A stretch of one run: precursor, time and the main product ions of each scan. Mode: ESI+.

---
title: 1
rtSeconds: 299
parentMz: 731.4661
moz: [153.082, 179.061, 187.107, 193.088, 211.085, 226.167, 233.147, 267.072, 279.091, 287.017, 306.935, 314.186, 338.110, 343.239, 361.914, 374.206, 375.212, 375.272, 377.104, 377.181, 377.227, 377.279, 378.233, 379.234, 401.220, 408.244, 414.279, 421.259, 443.244, 448.251, 559.157, 571.141, 634.203, 656.435, 680.202, 687.427]
int: [6, 7, 6, 7, 6, 6, 7, 6, 6, 6, 6, 6, 6, 8, 6, 6, 11, 9, 9, 9, 100, 7, 20, 13, 6, 6, 6, 6, 7, 7, 6, 6, 6, 7, 6, 6]

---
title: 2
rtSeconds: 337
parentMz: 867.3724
moz: [135.072, 160.034, 164.911, 215.177, 221.108, 233.120, 331.190, 374.199, 413.180, 414.733, 415.216, 418.291, 433.137, 433.245, 437.191, 438.190, 447.133, 449.252, 453.167, 454.170, 455.170, 455.285, 456.168, 477.171, 479.188, 513.154, 515.168, 541.151, 559.068, 559.237, 635.285, 692.477, 743.149, 758.099, 758.148, 780.888]
int: [2, 2, 3, 3, 2, 2, 2, 3, 3, 3, 3, 3, 2, 2, 11, 4, 2, 4, 100, 37, 19, 2, 2, 2, 2, 2, 2, 3, 2, 2, 2, 2, 2, 2, 2, 2]

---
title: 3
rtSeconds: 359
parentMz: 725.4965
moz: [80.107, 187.105, 196.022, 211.126, 211.149, 222.156, 234.014, 292.965, 304.964, 328.151, 339.187, 351.898, 351.956, 359.216, 360.222, 361.236, 363.142, 365.175, 372.237, 374.776, 385.231, 388.221, 388.268, 389.227, 389.264, 390.268, 391.249, 393.196, 399.981, 401.167, 409.240, 423.237, 431.121, 457.159, 531.933, 593.305]
int: [7, 6, 6, 6, 6, 6, 6, 8, 6, 6, 12, 6, 7, 100, 24, 11, 6, 7, 8, 6, 7, 6, 7, 34, 73, 19, 7, 6, 8, 6, 8, 6, 7, 7, 6, 9]

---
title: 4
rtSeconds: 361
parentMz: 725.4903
moz: [170.101, 183.054, 190.073, 196.953, 221.141, 221.235, 327.172, 350.909, 359.216, 360.167, 360.221, 361.223, 362.242, 375.171, 383.213, 384.255, 385.232, 386.243, 387.215, 387.275, 388.218, 389.153, 389.228, 389.262, 390.230, 390.267, 391.239, 391.251, 392.236, 393.200, 397.179, 457.703, 511.255, 541.267, 542.706, 689.290]
int: [7, 6, 6, 8, 8, 7, 6, 8, 100, 7, 46, 14, 7, 8, 10, 6, 13, 6, 33, 6, 15, 6, 84, 33, 25, 18, 13, 11, 7, 6, 7, 6, 7, 6, 6, 7]

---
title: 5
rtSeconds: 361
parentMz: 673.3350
moz: [93.059, 113.052, 133.095, 139.061, 151.067, 161.125, 165.114, 197.047, 226.153, 255.057, 295.051, 299.197, 301.219, 305.943, 312.139, 319.225, 337.103, 337.145, 337.236, 338.101, 338.154, 339.266, 341.186, 357.181, 359.217, 360.217, 361.230, 375.253, 376.190, 379.281, 381.200, 383.214, 387.213, 389.327, 511.255, 657.292]
int: [8, 8, 7, 9, 9, 7, 10, 8, 10, 7, 7, 8, 12, 8, 10, 10, 65, 18, 8, 23, 8, 8, 9, 8, 100, 35, 17, 9, 8, 8, 13, 17, 12, 9, 8, 8]

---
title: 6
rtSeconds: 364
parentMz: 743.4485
moz: [151.038, 164.922, 189.988, 191.135, 207.093, 212.167, 221.141, 222.111, 271.083, 272.998, 314.786, 321.056, 351.218, 359.209, 364.268, 365.096, 371.846, 381.195, 383.218, 384.220, 385.232, 386.226, 387.202, 405.201, 405.265, 406.211, 406.254, 415.093, 417.279, 420.815, 423.172, 446.730, 449.360, 491.110, 628.909, 678.965]
int: [6, 5, 7, 6, 6, 6, 7, 7, 5, 6, 7, 5, 5, 5, 6, 5, 6, 10, 100, 18, 12, 8, 9, 17, 5, 6, 6, 7, 6, 6, 6, 6, 6, 6, 6, 6]

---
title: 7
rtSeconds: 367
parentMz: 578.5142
moz: [85.092, 105.061, 179.097, 188.115, 205.138, 212.915, 213.034, 217.095, 238.963, 242.279, 243.284, 244.094, 257.077, 258.041, 271.003, 282.085, 283.228, 287.119, 289.172, 293.996, 312.290, 312.740, 313.178, 333.204, 337.101, 365.012, 366.240, 381.208, 398.166, 405.203, 406.215, 434.148, 483.187, 543.142, 543.197, 553.999]
int: [11, 11, 9, 13, 12, 13, 8, 11, 9, 100, 34, 11, 10, 12, 10, 10, 12, 10, 25, 12, 9, 10, 12, 9, 9, 12, 10, 9, 10, 13, 9, 11, 13, 10, 11, 9]

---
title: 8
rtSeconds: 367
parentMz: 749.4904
moz: [179.105, 197.073, 219.100, 293.163, 294.884, 331.257, 359.210, 362.733, 369.106, 373.192, 375.839, 381.202, 383.220, 384.219, 385.206, 385.230, 386.238, 387.214, 388.212, 388.249, 389.232, 389.265, 402.972, 407.269, 411.202, 411.267, 412.142, 413.239, 414.230, 417.254, 419.235, 430.696, 435.122, 438.320, 480.002, 586.300]
int: [17, 17, 16, 16, 18, 17, 17, 15, 17, 15, 15, 18, 100, 46, 33, 24, 21, 33, 22, 29, 40, 75, 17, 16, 17, 17, 17, 19, 16, 25, 17, 21, 16, 15, 21, 18]

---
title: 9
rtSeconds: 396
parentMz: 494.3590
moz: [62.936, 83.061, 98.083, 99.046, 107.883, 116.096, 117.098, 135.029, 163.033, 168.033, 172.028, 178.056, 181.114, 196.064, 196.111, 203.104, 214.190, 251.120, 265.162, 292.231, 306.034, 331.233, 337.047, 337.186, 355.208, 355.234, 368.721, 371.164, 389.025, 415.300, 435.271, 437.285, 459.325, 472.268, 477.867, 494.353]
int: [10, 16, 39, 11, 16, 100, 16, 12, 10, 11, 12, 10, 14, 27, 15, 11, 9, 13, 13, 16, 16, 10, 9, 10, 10, 10, 13, 9, 10, 11, 17, 11, 10, 15, 10, 17]

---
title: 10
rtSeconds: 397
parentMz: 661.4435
moz: [89.049, 116.096, 141.113, 157.085, 168.036, 187.040, 189.033, 199.140, 209.068, 217.895, 238.125, 241.107, 267.119, 315.100, 317.195, 325.165, 327.827, 331.299, 336.187, 337.097, 339.145, 339.179, 340.197, 341.206, 342.210, 343.015, 343.224, 344.225, 344.264, 345.248, 369.232, 371.157, 371.185, 389.204, 504.333, 610.186]
int: [9, 10, 12, 11, 9, 10, 10, 13, 10, 9, 10, 11, 9, 9, 9, 9, 10, 12, 10, 30, 10, 11, 13, 100, 18, 10, 80, 16, 12, 13, 11, 17, 9, 12, 14, 11]

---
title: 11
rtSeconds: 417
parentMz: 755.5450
moz: [352.919, 371.253, 372.258, 373.265, 387.246, 389.264, 390.267, 391.268]
int: [2, 100, 29, 4, 2, 89, 30, 3]

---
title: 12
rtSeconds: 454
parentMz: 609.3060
moz: [134.009, 140.060, 191.060, 215.113, 233.008, 271.126, 281.161, 304.905, 337.102, 400.282, 401.302, 421.257, 427.184, 430.308, 434.272, 436.956, 457.240, 497.412, 516.301, 518.262, 519.275, 520.284, 521.280, 534.099, 537.295, 538.290, 563.310, 564.306, 565.277, 571.788, 574.348, 581.318, 591.299, 592.297, 593.293, 609.307]
int: [10, 10, 12, 12, 10, 14, 14, 10, 13, 10, 12, 14, 10, 10, 11, 11, 12, 12, 11, 12, 16, 12, 17, 11, 16, 12, 19, 22, 29, 13, 11, 24, 28, 27, 14, 100]

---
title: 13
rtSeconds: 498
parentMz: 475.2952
moz: [96.905, 110.133, 134.996, 135.065, 145.094, 147.110, 149.119, 189.103, 200.087, 227.884, 239.855, 243.114, 244.921, 245.186, 251.043, 251.076, 252.042, 288.154, 305.989, 307.106, 308.109, 308.166, 308.256, 337.116, 348.136, 352.266, 363.171, 363.220, 364.173, 365.111, 371.167, 427.192, 431.203, 439.682, 473.317, 475.301]
int: [14, 17, 9, 12, 13, 9, 11, 9, 13, 10, 17, 11, 13, 13, 100, 10, 22, 11, 16, 71, 20, 17, 8, 10, 9, 11, 32, 14, 9, 11, 9, 15, 13, 13, 14, 10]

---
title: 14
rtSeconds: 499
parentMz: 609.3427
moz: [80.933, 135.082, 163.033, 170.958, 202.032, 218.133, 261.279, 307.894, 320.095, 327.218, 328.745, 338.106, 372.252, 421.239, 435.215, 463.227, 463.304, 522.280, 535.078, 538.322, 541.308, 550.256, 555.075, 555.394, 556.331, 563.322, 564.332, 565.316, 566.319, 567.312, 581.458, 582.360, 591.332, 592.342, 602.199, 609.341]
int: [9, 7, 7, 7, 6, 6, 6, 7, 6, 10, 6, 8, 7, 7, 6, 6, 6, 7, 7, 7, 9, 10, 7, 6, 7, 6, 9, 26, 14, 11, 7, 11, 34, 18, 6, 100]

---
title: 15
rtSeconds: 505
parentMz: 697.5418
moz: [87.108, 93.053, 116.065, 123.029, 140.008, 152.070, 202.026, 224.008, 228.037, 256.812, 268.845, 283.154, 297.131, 297.271, 303.265, 311.302, 326.748, 337.102, 338.099, 340.119, 342.098, 349.270, 350.278, 350.324, 351.282, 370.092, 381.292, 391.180, 410.336, 417.177, 471.231, 479.318, 551.097, 566.982, 576.264, 651.256]
int: [7, 7, 8, 6, 7, 8, 7, 8, 6, 6, 7, 6, 6, 6, 6, 10, 6, 19, 6, 6, 6, 100, 37, 7, 7, 7, 8, 6, 6, 6, 9, 6, 6, 7, 8, 6]

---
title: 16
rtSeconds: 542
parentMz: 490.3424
moz: [80.933, 95.039, 111.070, 124.925, 156.038, 161.087, 182.186, 200.906, 211.120, 228.914, 233.011, 234.875, 249.069, 250.066, 257.004, 263.046, 271.103, 273.836, 275.157, 300.250, 305.125, 306.138, 329.167, 343.140, 361.193, 361.281, 362.196, 363.199, 371.164, 385.180, 417.252, 417.299, 418.256, 473.317, 483.370, 487.232]
int: [11, 10, 14, 10, 9, 8, 14, 7, 10, 12, 8, 9, 12, 9, 9, 11, 11, 7, 12, 7, 55, 15, 8, 7, 100, 7, 29, 9, 9, 8, 42, 11, 14, 9, 8, 8]

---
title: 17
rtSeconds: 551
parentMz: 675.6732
moz: [107.075, 111.108, 123.106, 128.097, 139.113, 142.113, 143.133, 153.114, 163.140, 165.165, 167.132, 184.193, 198.176, 213.193, 228.127, 237.104, 253.105, 256.823, 273.024, 288.163, 302.825, 303.302, 304.304, 321.311, 322.301, 322.323, 333.052, 337.100, 337.171, 338.339, 339.121, 339.343, 366.201, 385.180, 399.190, 418.896]
int: [12, 15, 13, 14, 12, 15, 16, 11, 12, 16, 12, 14, 13, 14, 12, 13, 13, 12, 13, 12, 11, 12, 13, 20, 15, 11, 13, 100, 15, 47, 12, 19, 13, 13, 14, 12]

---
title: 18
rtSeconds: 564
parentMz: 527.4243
moz: [121.055, 124.079, 145.013, 151.001, 162.985, 164.022, 164.078, 173.976, 184.887, 185.881, 205.115, 206.901, 208.233, 209.065, 222.064, 227.893, 233.011, 234.023, 251.107, 270.167, 271.089, 278.189, 332.174, 347.028, 350.280, 370.272, 381.149, 393.243, 412.408, 415.380, 471.244, 473.309, 492.547, 511.358, 524.254, 527.426]
int: [13, 8, 7, 10, 9, 13, 9, 11, 9, 13, 10, 16, 11, 9, 9, 12, 14, 9, 8, 10, 8, 10, 9, 8, 9, 14, 11, 11, 9, 13, 11, 11, 8, 8, 8, 100]

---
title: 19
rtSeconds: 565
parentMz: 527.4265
moz: [93.057, 100.066, 111.032, 138.895, 148.014, 178.085, 184.891, 184.971, 193.110, 195.018, 195.071, 198.045, 242.837, 255.048, 258.856, 269.919, 305.954, 321.145, 337.109, 344.330, 357.219, 365.221, 373.108, 396.181, 417.356, 427.197, 467.313, 469.206, 480.503, 490.278, 490.313, 509.333, 524.582, 525.284, 525.406, 527.426]
int: [7, 8, 9, 15, 7, 9, 7, 10, 11, 6, 9, 12, 10, 12, 7, 9, 8, 10, 13, 12, 9, 10, 6, 8, 10, 6, 14, 7, 10, 7, 7, 10, 9, 10, 11, 100]

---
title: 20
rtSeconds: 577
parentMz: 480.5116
moz: [80.933, 88.061, 102.077, 103.079, 105.054, 116.092, 138.895, 143.873, 151.003, 151.926, 158.151, 163.138, 184.877, 196.849, 198.210, 228.225, 240.052, 253.041, 256.254, 257.264, 279.141, 296.018, 298.304, 302.176, 308.016, 309.095, 326.338, 335.141, 337.100, 338.340, 365.092, 386.656, 393.105, 409.245, 473.543, 480.516]
int: [5, 7, 13, 6, 8, 7, 5, 7, 7, 6, 6, 6, 8, 5, 7, 7, 5, 6, 12, 6, 5, 6, 5, 6, 5, 7, 6, 5, 11, 7, 5, 5, 5, 5, 6, 100]

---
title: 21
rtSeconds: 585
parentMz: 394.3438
moz: [82.929, 85.026, 85.046, 106.053, 107.953, 133.084, 134.087, 140.064, 147.072, 151.016, 167.038, 179.143, 184.874, 185.881, 196.072, 222.114, 232.141, 251.153, 271.165, 277.102, 278.819, 289.126, 296.138, 313.204, 314.243, 319.174, 322.250, 323.255, 324.245, 333.168, 338.293, 367.877, 379.269, 379.315, 392.727, 394.346]
int: [8, 10, 9, 17, 8, 11, 72, 8, 9, 8, 9, 8, 10, 8, 9, 9, 9, 11, 8, 12, 10, 9, 8, 9, 8, 9, 26, 35, 10, 14, 8, 11, 11, 8, 8, 100]

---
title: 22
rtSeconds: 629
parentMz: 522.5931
moz: [96.907, 151.084, 151.138, 190.007, 196.858, 198.856, 206.890, 208.067, 211.002, 216.998, 231.088, 233.020, 262.103, 280.352, 282.316, 291.104, 297.131, 311.073, 325.757, 336.179, 337.106, 338.341, 346.174, 376.244, 377.170, 381.107, 386.973, 387.220, 391.692, 409.314, 415.377, 425.342, 463.176, 500.374, 520.375, 522.597]
int: [10, 13, 14, 12, 12, 18, 11, 13, 13, 10, 10, 13, 11, 11, 11, 13, 11, 10, 15, 10, 10, 15, 12, 10, 11, 10, 13, 12, 12, 10, 15, 14, 11, 10, 10, 100]

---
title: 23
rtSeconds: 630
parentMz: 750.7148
moz: [88.035, 88.925, 196.859, 198.849, 230.123, 256.821, 312.368, 314.778, 328.757, 348.946, 358.962, 369.781, 371.783, 372.736, 374.733, 376.669, 376.732, 423.744, 427.738, 428.700, 429.736, 430.697, 431.732, 432.688, 434.692, 478.815, 479.764, 482.747, 483.694, 484.762, 486.660, 487.688, 488.657, 506.118, 574.526, 747.513]
int: [12, 14, 14, 17, 12, 24, 12, 19, 12, 23, 12, 13, 22, 44, 51, 12, 39, 13, 16, 54, 22, 100, 21, 45, 15, 13, 13, 13, 21, 13, 38, 22, 32, 12, 12, 13]

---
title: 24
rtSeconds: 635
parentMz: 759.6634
moz: [126.089, 133.074, 180.064, 198.853, 207.107, 254.821, 255.082, 255.111, 256.816, 258.808, 261.025, 284.172, 299.345, 314.776, 370.815, 372.738, 374.728, 376.727, 388.708, 401.433, 430.690, 432.692, 436.685, 443.211, 486.659, 488.655, 538.878, 544.620, 545.655, 546.613, 548.609, 550.611, 588.545, 616.615, 699.378, 721.044]
int: [19, 24, 20, 40, 19, 56, 20, 25, 45, 46, 24, 22, 22, 28, 26, 32, 49, 21, 30, 19, 57, 46, 27, 21, 20, 75, 21, 54, 22, 100, 86, 53, 19, 20, 20, 20]

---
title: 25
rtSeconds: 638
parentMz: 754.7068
moz: [103.095, 147.048, 191.060, 196.055, 229.140, 230.931, 254.822, 256.816, 313.317, 319.217, 323.261, 325.147, 328.925, 334.236, 372.736, 374.729, 378.727, 381.766, 423.335, 427.730, 428.701, 429.732, 430.699, 432.211, 432.695, 434.690, 483.703, 485.699, 486.662, 487.692, 488.652, 489.699, 490.651, 492.650, 541.674, 630.988]
int: [14, 15, 14, 18, 13, 15, 39, 35, 14, 17, 16, 13, 14, 13, 29, 22, 18, 13, 13, 13, 19, 20, 54, 14, 100, 70, 19, 20, 18, 25, 72, 13, 49, 23, 19, 14]

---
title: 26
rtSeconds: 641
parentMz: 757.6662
moz: [137.095, 140.892, 161.014, 181.123, 198.854, 223.082, 226.841, 254.851, 256.824, 258.818, 312.774, 345.128, 355.070, 360.824, 363.025, 372.735, 395.205, 421.097, 428.700, 430.699, 432.695, 434.691, 434.778, 436.679, 481.681, 483.371, 486.665, 488.654, 488.718, 490.653, 492.651, 495.858, 544.611, 546.618, 548.611, 691.605]
int: [17, 15, 20, 15, 15, 15, 14, 13, 16, 14, 24, 13, 14, 14, 13, 20, 14, 14, 38, 35, 67, 20, 18, 14, 14, 13, 34, 67, 14, 100, 62, 14, 29, 61, 34, 15]

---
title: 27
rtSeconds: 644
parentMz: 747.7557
moz: [80.935, 156.170, 186.111, 196.858, 212.164, 237.110, 251.079, 256.816, 258.814, 271.915, 280.914, 294.915, 312.775, 316.770, 329.146, 369.781, 370.738, 371.156, 371.776, 372.733, 374.734, 376.733, 376.780, 378.730, 422.776, 423.747, 425.742, 427.730, 428.696, 429.732, 430.695, 432.691, 434.686, 481.703, 483.698, 510.559]
int: [20, 17, 16, 30, 16, 19, 16, 18, 23, 17, 17, 16, 16, 27, 21, 26, 47, 17, 29, 80, 100, 31, 19, 17, 21, 43, 63, 55, 78, 36, 62, 31, 16, 18, 22, 39]

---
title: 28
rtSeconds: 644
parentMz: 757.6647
moz: [97.054, 156.869, 196.066, 198.866, 206.107, 211.207, 252.107, 254.821, 256.812, 257.236, 258.816, 312.777, 313.789, 337.097, 370.737, 372.734, 374.739, 378.955, 382.780, 430.697, 432.690, 434.689, 436.679, 467.369, 486.656, 488.652, 490.654, 495.733, 496.991, 543.659, 544.611, 545.647, 546.614, 548.611, 549.898, 631.618]
int: [11, 10, 13, 10, 12, 10, 10, 13, 34, 12, 11, 11, 11, 10, 16, 27, 13, 11, 11, 31, 49, 24, 10, 14, 23, 51, 100, 11, 10, 10, 20, 16, 36, 18, 11, 12]

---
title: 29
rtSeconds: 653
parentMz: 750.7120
moz: [140.891, 189.103, 190.009, 198.829, 227.080, 254.814, 314.773, 316.768, 341.162, 368.816, 370.736, 371.774, 372.739, 374.730, 376.729, 378.732, 386.895, 412.279, 425.748, 427.735, 428.696, 429.736, 430.693, 432.691, 433.290, 434.682, 436.698, 476.741, 481.684, 482.729, 483.700, 485.694, 486.656, 511.581, 638.034, 747.773]
int: [11, 12, 12, 10, 11, 16, 14, 14, 14, 11, 35, 15, 34, 25, 29, 19, 11, 10, 15, 32, 38, 22, 100, 42, 10, 23, 10, 10, 10, 16, 16, 17, 16, 11, 10, 10]

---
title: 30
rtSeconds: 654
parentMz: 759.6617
moz: [80.934, 109.095, 161.049, 192.109, 222.117, 231.112, 254.809, 256.817, 272.784, 278.023, 309.822, 312.782, 314.780, 318.131, 334.032, 363.055, 372.738, 381.757, 385.757, 395.359, 407.357, 430.693, 432.688, 434.685, 436.687, 488.653, 490.251, 504.678, 544.619, 546.606, 548.607, 550.614, 626.318, 635.119, 699.494, 722.502]
int: [29, 31, 28, 33, 29, 33, 53, 41, 28, 27, 25, 99, 31, 27, 26, 27, 37, 26, 27, 28, 33, 100, 31, 78, 43, 89, 30, 33, 37, 61, 84, 35, 31, 29, 34, 26]

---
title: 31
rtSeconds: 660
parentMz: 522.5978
moz: [82.931, 87.964, 151.009, 163.145, 176.064, 184.881, 185.072, 189.068, 196.869, 197.073, 203.130, 206.890, 220.111, 220.958, 230.005, 235.040, 238.205, 254.284, 254.826, 270.315, 289.100, 298.339, 301.996, 314.272, 347.233, 385.942, 389.174, 390.183, 407.146, 443.832, 448.939, 462.146, 463.493, 482.397, 520.298, 522.594]
int: [9, 11, 9, 6, 8, 10, 10, 6, 7, 8, 9, 7, 9, 11, 8, 9, 7, 6, 7, 6, 8, 7, 7, 9, 8, 10, 9, 11, 7, 6, 8, 9, 7, 6, 6, 100]

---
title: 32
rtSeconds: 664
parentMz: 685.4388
moz: [125.018, 125.071, 159.110, 163.000, 176.059, 180.102, 189.052, 190.023, 198.984, 205.013, 219.029, 233.057, 247.098, 250.160, 254.814, 256.148, 256.806, 258.818, 273.830, 276.894, 297.306, 311.143, 314.779, 352.927, 371.026, 383.252, 455.249, 473.120, 475.272, 493.254, 608.385, 620.953, 626.981, 664.442, 665.442, 685.432]
int: [11, 14, 13, 13, 14, 15, 12, 11, 12, 11, 16, 14, 12, 13, 21, 16, 12, 12, 16, 14, 14, 13, 11, 14, 12, 18, 11, 15, 17, 13, 13, 11, 15, 12, 13, 100]

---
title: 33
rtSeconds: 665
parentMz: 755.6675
moz: [75.959, 131.030, 148.944, 196.855, 198.856, 233.021, 239.197, 254.821, 256.818, 258.818, 265.921, 312.768, 348.939, 355.876, 372.738, 374.732, 376.737, 378.734, 383.762, 390.760, 428.698, 430.695, 431.731, 432.694, 434.691, 467.125, 485.688, 486.660, 487.685, 488.655, 490.650, 492.655, 544.619, 546.617, 614.393, 663.592]
int: [17, 13, 15, 12, 18, 14, 12, 17, 18, 13, 15, 13, 13, 13, 29, 24, 19, 16, 14, 13, 23, 37, 13, 54, 53, 13, 18, 49, 15, 76, 100, 30, 21, 28, 13, 13]

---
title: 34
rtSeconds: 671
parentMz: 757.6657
moz: [97.064, 233.020, 249.117, 256.817, 258.808, 265.110, 276.038, 287.196, 313.022, 313.166, 345.190, 350.168, 357.888, 359.255, 372.739, 374.736, 430.694, 432.694, 434.692, 436.685, 438.676, 445.210, 446.675, 483.711, 486.666, 487.691, 487.781, 488.655, 490.651, 491.674, 494.652, 546.618, 548.611, 553.498, 640.250, 669.349]
int: [11, 14, 12, 42, 15, 13, 12, 11, 11, 11, 11, 12, 12, 12, 16, 18, 54, 24, 43, 26, 13, 10, 12, 13, 23, 18, 10, 100, 68, 11, 11, 22, 23, 11, 10, 11]

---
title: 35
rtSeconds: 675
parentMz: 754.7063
moz: [100.084, 107.076, 109.091, 191.026, 196.857, 209.069, 254.821, 256.822, 277.001, 307.184, 346.031, 348.940, 366.150, 372.738, 374.733, 378.725, 427.738, 430.696, 431.727, 432.693, 434.694, 436.691, 436.838, 455.306, 481.708, 486.655, 487.701, 487.766, 488.654, 490.654, 490.747, 492.657, 544.616, 546.625, 589.001, 702.229]
int: [12, 15, 13, 12, 21, 14, 19, 14, 12, 11, 15, 13, 12, 14, 23, 12, 21, 41, 19, 100, 26, 13, 12, 15, 17, 22, 14, 12, 43, 60, 12, 28, 15, 27, 12, 12]

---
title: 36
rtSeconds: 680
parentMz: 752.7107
moz: [196.967, 203.124, 234.178, 256.817, 258.814, 316.770, 320.763, 353.828, 369.195, 370.743, 374.733, 376.726, 378.730, 383.143, 383.745, 384.869, 427.742, 428.700, 429.734, 430.694, 431.730, 432.693, 434.692, 481.697, 483.699, 486.653, 486.711, 487.696, 488.654, 489.694, 490.653, 501.353, 538.589, 539.817, 541.656, 749.532]
int: [13, 18, 13, 20, 14, 14, 13, 13, 13, 14, 34, 34, 17, 15, 14, 17, 14, 22, 15, 100, 16, 70, 24, 23, 16, 23, 15, 24, 66, 23, 47, 13, 14, 13, 13, 14]

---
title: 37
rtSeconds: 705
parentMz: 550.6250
moz: [109.093, 123.884, 142.895, 168.026, 196.862, 204.961, 207.101, 227.024, 232.978, 240.086, 245.030, 252.227, 253.966, 254.048, 254.819, 262.028, 268.044, 276.038, 290.216, 294.971, 296.316, 298.343, 302.992, 321.074, 323.155, 323.905, 338.106, 363.267, 379.021, 397.222, 428.224, 447.372, 547.342, 548.124, 548.350, 550.628]
int: [11, 8, 7, 8, 9, 8, 8, 8, 9, 8, 8, 9, 8, 8, 10, 10, 8, 9, 7, 8, 7, 9, 10, 7, 11, 7, 12, 9, 8, 9, 8, 9, 12, 10, 8, 100]

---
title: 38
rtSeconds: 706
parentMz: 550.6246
moz: [82.985, 97.089, 103.996, 119.077, 123.034, 130.950, 138.900, 140.892, 147.004, 173.075, 190.026, 196.859, 198.854, 211.129, 212.092, 215.995, 224.959, 234.020, 255.225, 256.835, 261.061, 262.070, 270.324, 298.342, 333.163, 365.132, 371.187, 374.057, 394.277, 397.175, 445.428, 471.232, 515.444, 534.559, 547.359, 550.628]
int: [8, 8, 9, 10, 8, 11, 11, 9, 8, 12, 8, 20, 10, 13, 10, 7, 9, 7, 10, 9, 7, 10, 9, 9, 10, 8, 10, 7, 8, 8, 8, 11, 8, 7, 9, 100]

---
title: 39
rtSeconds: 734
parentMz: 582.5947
moz: [122.008, 131.057, 137.044, 140.060, 158.962, 162.985, 163.173, 181.072, 206.898, 208.884, 219.126, 224.068, 233.021, 233.084, 239.086, 254.077, 255.156, 263.100, 280.795, 281.294, 282.277, 283.118, 283.277, 284.288, 295.318, 299.304, 300.306, 307.169, 310.310, 323.147, 349.199, 366.187, 537.529, 538.531, 579.495, 580.494]
int: [13, 11, 10, 12, 10, 11, 12, 14, 10, 12, 11, 11, 10, 14, 11, 11, 14, 11, 11, 43, 100, 12, 29, 10, 11, 44, 21, 11, 11, 13, 13, 14, 16, 19, 16, 15]

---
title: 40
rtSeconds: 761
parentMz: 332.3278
moz: [84.951, 88.964, 90.965, 91.043, 98.906, 105.020, 111.074, 124.075, 145.016, 149.050, 150.074, 156.013, 181.072, 190.106, 207.124, 213.005, 215.134, 221.105, 223.064, 229.189, 231.031, 236.973, 240.262, 241.147, 247.132, 253.808, 269.263, 274.080, 276.114, 286.133, 288.164, 302.065, 305.155, 316.125, 330.323, 332.325]
int: [9, 10, 13, 11, 9, 8, 10, 13, 12, 100, 10, 9, 10, 12, 9, 9, 9, 9, 13, 12, 9, 15, 22, 10, 9, 14, 8, 9, 13, 9, 11, 10, 8, 10, 9, 52]

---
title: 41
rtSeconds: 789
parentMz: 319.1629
moz: [84.079, 104.040, 104.103, 134.053, 148.088, 154.136, 159.082, 159.941, 162.070, 193.928, 194.061, 197.083, 199.091, 202.082, 211.094, 213.106, 214.120, 215.129, 217.097, 223.093, 226.039, 233.111, 237.082, 237.110, 238.105, 239.110, 246.079, 254.156, 262.102, 264.120, 275.123, 278.139, 279.114, 279.141, 317.167, 319.162]
int: [10, 8, 8, 9, 10, 7, 6, 6, 8, 8, 9, 6, 9, 6, 6, 20, 6, 13, 5, 5, 8, 6, 11, 8, 7, 9, 7, 6, 8, 6, 9, 7, 10, 6, 8, 100]

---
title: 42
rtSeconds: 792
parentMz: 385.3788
moz: [83.075, 96.053, 137.074, 218.047, 226.057, 265.142, 267.127, 268.256, 283.348, 298.170, 301.716, 323.157, 324.322, 324.380, 325.000, 325.334, 326.270, 338.124, 343.169, 345.161, 357.144, 370.115, 373.219]
int: [10, 11, 8, 9, 10, 13, 10, 9, 9, 12, 16, 12, 100, 16, 7, 14, 5, 6, 7, 6, 9, 12, 9]

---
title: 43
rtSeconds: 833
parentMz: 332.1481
moz: [105.021, 105.039, 106.027, 129.057, 143.876, 149.050, 150.055, 192.903, 233.925, 250.940, 252.119, 252.909, 296.911, 324.810]
int: [100, 17, 12, 10, 9, 74, 10, 5, 7, 7, 6, 10, 9, 9]

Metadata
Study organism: Porites
MS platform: maXis
Study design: Metabolomics of coral and algal interface samples, with Porites coral listed as the organism. Blanks and pooled QC runs are included.
Sample: method: maXis QTOF
Data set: Coral Interface Metabolomics
MassIVE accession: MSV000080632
